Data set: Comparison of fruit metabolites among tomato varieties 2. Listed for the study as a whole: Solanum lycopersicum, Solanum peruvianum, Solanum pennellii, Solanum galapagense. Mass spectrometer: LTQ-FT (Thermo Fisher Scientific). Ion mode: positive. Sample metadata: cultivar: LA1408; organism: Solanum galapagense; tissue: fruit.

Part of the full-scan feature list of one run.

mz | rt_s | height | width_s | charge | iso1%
235.176 | 2595 | 7.6e3 | 19 | - | -
522.348 | 2597 | 3.8e4 | 17 | - | -
522.365 | 2598 | 1.7e4 | 19 | - | -
782.589 | 2598 | 1.6e4 | 47 | - | -
716.570 | 2602 | 4.6e4 | 68 | - | -
815.566 | 2602 | 1.1e4 | 14 | - | -
540.604 | 2604 | 1.6e4 | 29 | - | -
1132.746 | 2604 | 1.2e4 | 30 | - | -
783.544 | 2604 | 1.1e4 | 35 | - | -
376.050 | 2604 | 8.2e3 | 11 | - | -
818.918 | 2604 | 8.1e3 | 16 | - | -
377.042 | 2605 | 9.9e4 | 30 | - | -
1118.730 | 2605 | 5.3e4 | 230 | - | -
1101.663 | 2605 | 1.0e4 | 28 | - | -
335.259 | 2605 | 1.0e4 | 12 | - | -
716.553 | 2605 | 9.6e3 | 29 | - | -
937.618 | 2607 | 1.1e4 | 28 | - | -
609.312 | 2607 | 9.9e3 | 30 | - | -
488.273 | 2609 | 3.0e4 | 48 | 2 | 47
956.567 | 2609 | 1.1e4 | 16 | - | -
613.473 | 2611 | 6.2e4 | 35 | 1 | 42
381.036 | 2611 | 3.0e4 | 75 | - | -
937.566 | 2611 | 2.9e4 | 40 | 1 | 56
309.998 | 2611 | 2.5e4 | 48 | - | -
296.229 | 2611 | 2.2e4 | 14 | - | -
249.206 | 2611 | 2.2e4 | 35 | - | -
717.573 | 2611 | 2.1e4 | 35 | - | -
776.523 | 2611 | 2.0e4 | 42 | - | -
1279.723 | 2611 | 1.3e4 | 19 | - | -
379.039 | 2613 | 9.6e4 | 155 | - | -
654.512 | 2613 | 2.1e4 | 37 | - | -
810.605 | 2613 | 9.9e3 | 21 | - | -
775.568 | 2614 | 8.3e3 | 16 | - | -
954.592 | 2616 | 1.9e4 | 30 | 1 | 69
775.555 | 2616 | 1.7e4 | 35 | - | -
1279.212 | 2616 | 1.6e4 | 28 | - | -
957.068 | 2616 | 1.2e4 | 31 | - | -
1124.645 | 2616 | 8.2e3 | 16 | - | -
1118.684 | 2616 | 7.7e3 | 10 | - | -
376.023 | 2616 | 6.5e3 | 10 | - | -
903.504 | 2618 | 7.3e4 | 14 | 1 | 49
955.623 | 2618 | 7.2e4 | 47 | 1 | 30
249.206 | 2618 | 2.2e4 | 40 | - | -
1231.815 | 2618 | 1.9e4 | 7 | - | -
277.217 | 2618 | 1.8e4 | 7 | - | -
811.402 | 2618 | 8.9e3 | 50 | - | -
778.550 | 2618 | 8.6e3 | 19 | - | -
635.383 | 2619 | 1.7e4 | 9 | - | -
959.575 | 2619 | 1.6e4 | 40 | - | -
1103.708 | 2619 | 1.6e4 | 16 | - | -
273.076 | 2621 | 1.3e4 | 23 | - | -
785.574 | 2621 | 1.1e4 | 19 | - | -
425.290 | 2623 | 1.9e4 | 24 | - | -
613.503 | 2623 | 1.3e4 | 33 | - | -
775.520 | 2625 | 3.5e4 | 47 | - | -
266.233 | 2625 | 2.4e4 | 9 | - | -
239.212 | 2625 | 1.0e4 | 19 | - | -
810.439 | 2625 | 7.7e3 | 7 | - | -
376.050 | 2625 | 6.8e3 | 21 | - | -
377.042 | 2626 | 9.6e4 | 24 | - | -
814.563 | 2626 | 2.0e4 | 78 | - | -
382.030 | 2626 | 1.9e4 | 53 | - | -
540.604 | 2626 | 1.2e4 | 21 | - | -
611.277 | 2626 | 1.1e4 | 14 | - | -
610.305 | 2626 | 6.3e3 | 14 | - | -
266.233 | 2630 | 2.0e4 | 7 | - | -
759.543 | 2635 | 9.7e3 | 9 | - | -
376.023 | 2635 | 7.7e3 | 12 | - | -
815.567 | 2635 | 6.6e3 | 12 | - | -
377.042 | 2637 | 9.4e4 | 29 | - | -
1133.750 | 2637 | 7.4e3 | 9 | - | -
378.020 | 2637 | 5.1e3 | 15 | - | -
377.046 | 2640 | 9.3e3 | 29 | - | -
379.043 | 2640 | 7.7e3 | 17 | - | -
380.043 | 2640 | 6.2e3 | 43 | - | -
309.998 | 2642 | 2.2e4 | 15 | - | -
470.358 | 2642 | 1.6e4 | 31 | - | -
810.884 | 2642 | 9.9e3 | 45 | - | -
759.593 | 2642 | 7.2e3 | 24 | - | -
377.038 | 2644 | 1.2e4 | 22 | - | -
381.036 | 2645 | 2.7e4 | 40 | - | -
381.032 | 2645 | 6.0e3 | 12 | - | -
266.233 | 2647 | 2.0e4 | 14 | - | -
853.499 | 2647 | 1.2e4 | 26 | - | -
772.589 | 2647 | 1.2e4 | 34 | - | -
235.175 | 2647 | 8.4e3 | 36 | - | -
674.486 | 2647 | 6.3e3 | 12 | - | -
425.290 | 2649 | 4.1e4 | 15 | 1 | 26
308.001 | 2649 | 1.9e4 | 10 | - | -
273.077 | 2649 | 1.2e4 | 22 | - | -
345.283 | 2649 | 1.0e4 | 45 | - | -
698.559 | 2649 | 8.7e3 | 15 | - | -
611.256 | 2649 | 5.2e3 | 12 | - | -
1253.538 | 2650 | 1.1e4 | 10 | - | -
411.252 | 2652 | 1.4e4 | 50 | - | -
728.527 | 2656 | 4.5e4 | 120 | 1 | 41
308.001 | 2656 | 2.3e4 | 16 | - | -
309.998 | 2656 | 2.1e4 | 14 | - | -
376.050 | 2656 | 6.2e3 | 14 | - | -
609.241 | 2656 | 5.6e3 | 16 | - | -
